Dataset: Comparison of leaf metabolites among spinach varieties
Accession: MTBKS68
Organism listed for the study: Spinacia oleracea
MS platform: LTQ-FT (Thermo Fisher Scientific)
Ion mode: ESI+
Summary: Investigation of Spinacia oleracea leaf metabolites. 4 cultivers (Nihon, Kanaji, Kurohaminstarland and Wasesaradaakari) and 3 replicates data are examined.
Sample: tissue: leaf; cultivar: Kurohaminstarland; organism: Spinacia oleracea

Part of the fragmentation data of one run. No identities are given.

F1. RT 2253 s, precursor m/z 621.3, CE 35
561.2 = 100, 593.2 = 29, 589.2 = 10, 562.4 = 6, 533.2 = 4
594.3 = 3, 529.3 = 2

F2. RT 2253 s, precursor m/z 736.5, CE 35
595.4 = 100

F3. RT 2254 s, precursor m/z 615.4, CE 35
523.3 = 100, 597.3 = 54, 221.2 = 12, 505.4 = 12, 579.4 = 9
509.4 = 8, 389.3 = 8, 557.3 = 7, 541.4 = 7, 417.3 = 5
411.3 = 5, 209.2 = 5, 319.1 = 5, 363.2 = 4, 207.2 = 4
364.3 = 4, 273.3 = 4, 299.1 = 4, 457.3 = 4, 287.4 = 4
373.2 = 3, 235.1 = 3

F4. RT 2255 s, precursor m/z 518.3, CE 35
184.1 = 100, 500.4 = 56

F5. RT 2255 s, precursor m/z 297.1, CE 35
282.1 = 100, 283.0 = 5, 239.2 = 2

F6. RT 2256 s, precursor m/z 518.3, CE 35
184.1 = 100, 500.3 = 55

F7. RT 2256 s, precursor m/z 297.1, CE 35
282.1 = 100, 283.2 = 3

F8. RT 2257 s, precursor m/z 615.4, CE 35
523.3 = 100, 597.4 = 54, 221.2 = 14, 579.4 = 12, 319.0 = 12
557.4 = 11, 505.3 = 10, 541.3 = 6, 417.2 = 5, 509.4 = 5
389.4 = 5, 287.3 = 5, 429.4 = 4, 299.3 = 4, 247.2 = 4
373.2 = 4, 259.2 = 4, 375.2 = 4, 387.3 = 4, 377.3 = 4
261.2 = 3, 363.2 = 3

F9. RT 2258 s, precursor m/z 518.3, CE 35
184.2 = 100, 500.3 = 61

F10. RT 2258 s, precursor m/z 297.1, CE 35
282.1 = 100, 283.1 = 4, 239.2 = 2

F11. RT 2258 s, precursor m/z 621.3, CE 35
561.2 = 100, 593.2 = 30, 589.2 = 9, 562.3 = 7, 533.2 = 4

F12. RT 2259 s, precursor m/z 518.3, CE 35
184.1 = 100, 500.3 = 56

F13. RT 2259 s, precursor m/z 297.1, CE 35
282.1 = 100, 283.1 = 4

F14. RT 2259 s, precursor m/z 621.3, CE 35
561.3 = 100, 593.3 = 26, 589.2 = 8, 562.3 = 7, 533.3 = 4
594.3 = 2, 529.2 = 2

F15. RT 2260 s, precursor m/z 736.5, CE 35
595.4 = 100

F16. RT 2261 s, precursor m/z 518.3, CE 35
184.2 = 100, 500.3 = 60

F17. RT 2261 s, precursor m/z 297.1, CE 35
282.0 = 100, 283.1 = 4

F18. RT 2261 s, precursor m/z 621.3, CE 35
561.3 = 100, 593.2 = 29, 589.2 = 9, 562.3 = 5, 533.2 = 5
529.3 = 2, 594.4 = 2

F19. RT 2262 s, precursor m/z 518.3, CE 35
184.2 = 100, 500.4 = 60

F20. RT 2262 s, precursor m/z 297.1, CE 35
282.1 = 100, 283.2 = 4, 239.2 = 2

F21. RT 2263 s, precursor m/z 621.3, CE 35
561.3 = 100, 593.2 = 25, 589.2 = 8, 562.3 = 8, 533.4 = 5
594.3 = 3

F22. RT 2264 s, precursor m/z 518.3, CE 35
184.2 = 100, 500.3 = 54

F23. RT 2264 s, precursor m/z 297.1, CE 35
282.0 = 100, 283.1 = 4

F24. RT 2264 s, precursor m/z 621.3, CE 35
561.3 = 100, 593.3 = 28, 589.2 = 10, 562.2 = 7, 533.4 = 4
529.2 = 3, 594.3 = 2

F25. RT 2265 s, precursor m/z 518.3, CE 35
184.2 = 100, 500.4 = 60

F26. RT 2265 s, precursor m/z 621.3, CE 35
561.2 = 100, 593.2 = 30, 589.2 = 10, 562.2 = 8, 533.3 = 5
594.3 = 2

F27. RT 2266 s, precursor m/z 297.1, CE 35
282.1 = 100, 283.2 = 2

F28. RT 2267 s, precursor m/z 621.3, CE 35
561.2 = 100, 593.2 = 28, 589.2 = 9, 562.2 = 5, 533.3 = 5
487.2 = 2, 529.3 = 2

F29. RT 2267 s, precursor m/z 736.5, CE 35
595.4 = 100

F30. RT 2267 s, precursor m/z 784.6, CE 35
766.1 = 100, 553.7 = 87, 522.5 = 68, 622.3 = 49, 504.1 = 48
603.9 = 47, 502.0 = 38, 548.0 = 38, 645.5 = 37, 743.4 = 36
714.5 = 32, 454.2 = 31, 610.3 = 27, 736.4 = 26, 520.8 = 20
643.2 = 19, 337.1 = 19, 722.6 = 17, 601.7 = 14, 503.2 = 13
504.7 = 13, 741.1 = 10

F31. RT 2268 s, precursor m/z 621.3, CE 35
561.3 = 100, 593.3 = 29, 589.2 = 11, 562.3 = 7, 533.2 = 4
594.3 = 3, 529.2 = 2

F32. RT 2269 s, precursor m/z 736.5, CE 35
595.4 = 100

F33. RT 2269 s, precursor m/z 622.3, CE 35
562.2 = 100, 594.2 = 35, 561.4 = 16, 590.3 = 10, 534.3 = 5
563.3 = 4, 530.1 = 3

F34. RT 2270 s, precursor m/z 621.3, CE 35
561.3 = 100, 593.3 = 28, 589.2 = 10, 562.4 = 7, 533.4 = 6
529.2 = 2, 594.3 = 2

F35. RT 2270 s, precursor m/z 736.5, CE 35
595.3 = 100

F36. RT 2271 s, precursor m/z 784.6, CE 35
643.6 = 100, 553.3 = 91, 748.3 = 57, 601.1 = 48, 735.5 = 42
728.7 = 41, 504.3 = 36, 502.4 = 31, 725.6 = 31, 679.5 = 29
622.3 = 27, 693.6 = 27, 520.1 = 22, 718.5 = 21, 522.2 = 21
443.6 = 19, 608.3 = 19, 521.4 = 18, 599.3 = 17, 448.6 = 17
724.0 = 17, 442.4 = 12

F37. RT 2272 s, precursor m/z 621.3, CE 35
561.2 = 100, 593.3 = 30, 589.2 = 10, 562.3 = 7, 533.4 = 5
487.3 = 3, 529.2 = 2

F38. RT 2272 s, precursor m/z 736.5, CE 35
595.3 = 100

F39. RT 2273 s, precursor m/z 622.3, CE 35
562.2 = 100, 594.3 = 28, 561.4 = 17, 590.2 = 10, 534.3 = 5
593.4 = 4, 563.3 = 3, 488.3 = 2

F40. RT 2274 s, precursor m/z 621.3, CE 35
561.2 = 100, 593.2 = 28, 589.2 = 11, 562.3 = 8, 533.3 = 6
594.3 = 3, 487.2 = 2

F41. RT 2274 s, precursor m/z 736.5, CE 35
595.4 = 100

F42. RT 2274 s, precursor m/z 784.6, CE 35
504.5 = 100, 643.4 = 75, 553.3 = 57, 764.4 = 45, 766.3 = 41
553.9 = 40, 502.3 = 33, 520.3 = 33, 738.2 = 31, 752.4 = 29
565.5 = 26, 758.4 = 24, 387.3 = 22, 622.3 = 21, 441.0 = 21
645.3 = 18, 540.2 = 18, 575.7 = 17, 696.9 = 15, 522.6 = 15
754.4 = 15, 527.8 = 15

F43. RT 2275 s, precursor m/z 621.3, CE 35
561.2 = 100, 593.2 = 28, 589.2 = 9, 562.3 = 8, 533.3 = 5
594.3 = 2, 529.2 = 2

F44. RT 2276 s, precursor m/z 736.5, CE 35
595.4 = 100

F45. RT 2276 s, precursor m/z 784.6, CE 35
553.4 = 100, 643.4 = 68, 451.7 = 40, 599.7 = 36, 633.9 = 35
503.1 = 31, 603.7 = 29, 661.1 = 28, 645.5 = 24, 502.3 = 22
622.5 = 20, 453.2 = 20, 338.9 = 18, 547.2 = 13, 766.6 = 13
747.0 = 13, 474.3 = 12, 550.1 = 12, 758.7 = 12, 625.2 = 11
500.1 = 10, 387.2 = 9

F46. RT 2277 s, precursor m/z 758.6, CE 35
496.2 = 100, 478.4 = 50, 738.3 = 24, 702.3 = 17, 617.3 = 14
351.2 = 11, 599.2 = 11, 276.1 = 10, 418.3 = 10, 575.6 = 8
610.3 = 7, 258.4 = 3, 399.2 = 3, 715.2 = 3

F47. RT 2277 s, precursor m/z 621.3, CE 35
561.2 = 100, 593.3 = 30, 589.2 = 9, 562.3 = 6, 533.3 = 5
529.1 = 3, 594.3 = 2

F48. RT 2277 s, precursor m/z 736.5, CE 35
595.4 = 100

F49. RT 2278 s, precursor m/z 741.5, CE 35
600.4 = 100, 599.6 = 15

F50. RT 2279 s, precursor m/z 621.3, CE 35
561.2 = 100, 593.3 = 27, 589.2 = 10, 562.3 = 6, 533.3 = 5
487.2 = 3, 594.3 = 2

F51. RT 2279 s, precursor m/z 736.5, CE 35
595.3 = 100

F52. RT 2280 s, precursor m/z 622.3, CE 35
562.3 = 100, 594.3 = 30, 561.5 = 19, 590.2 = 10, 534.4 = 4
593.5 = 4, 563.4 = 3, 530.2 = 2

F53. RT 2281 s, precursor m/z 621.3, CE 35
561.2 = 100, 593.3 = 26, 589.2 = 9, 562.2 = 7, 533.2 = 4
529.2 = 3, 594.3 = 2

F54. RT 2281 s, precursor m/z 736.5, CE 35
595.3 = 100

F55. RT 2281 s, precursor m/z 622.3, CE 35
562.3 = 100, 594.3 = 32, 561.5 = 18, 590.3 = 11, 534.4 = 5
593.4 = 4, 530.0 = 4, 563.4 = 3

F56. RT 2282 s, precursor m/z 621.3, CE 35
561.2 = 100, 593.3 = 28, 589.2 = 10, 562.3 = 6, 533.2 = 6
529.3 = 3, 487.1 = 2

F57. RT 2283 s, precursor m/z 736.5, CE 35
595.3 = 100

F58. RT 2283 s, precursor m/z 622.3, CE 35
562.2 = 100, 594.3 = 27, 590.3 = 9, 534.3 = 5, 563.4 = 4
530.4 = 2

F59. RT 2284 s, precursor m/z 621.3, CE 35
561.3 = 100, 593.2 = 26, 589.3 = 9, 562.3 = 7, 533.2 = 4
594.3 = 3, 529.2 = 2

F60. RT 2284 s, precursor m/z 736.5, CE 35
595.4 = 100

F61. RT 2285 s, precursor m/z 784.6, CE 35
502.5 = 100, 599.6 = 90, 520.4 = 87, 738.1 = 63, 504.3 = 50
622.2 = 38, 732.0 = 37, 672.4 = 36, 766.4 = 31, 719.4 = 29
654.5 = 25, 440.3 = 24, 601.7 = 23, 522.5 = 21, 395.3 = 18
454.3 = 18, 694.4 = 18, 441.3 = 16, 711.6 = 13, 757.4 = 12
496.2 = 11, 643.7 = 9

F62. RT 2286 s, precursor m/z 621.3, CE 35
561.3 = 100, 593.2 = 28, 589.2 = 9, 562.4 = 7, 533.3 = 6
594.3 = 3, 529.2 = 2

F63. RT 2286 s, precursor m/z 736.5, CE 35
595.3 = 100
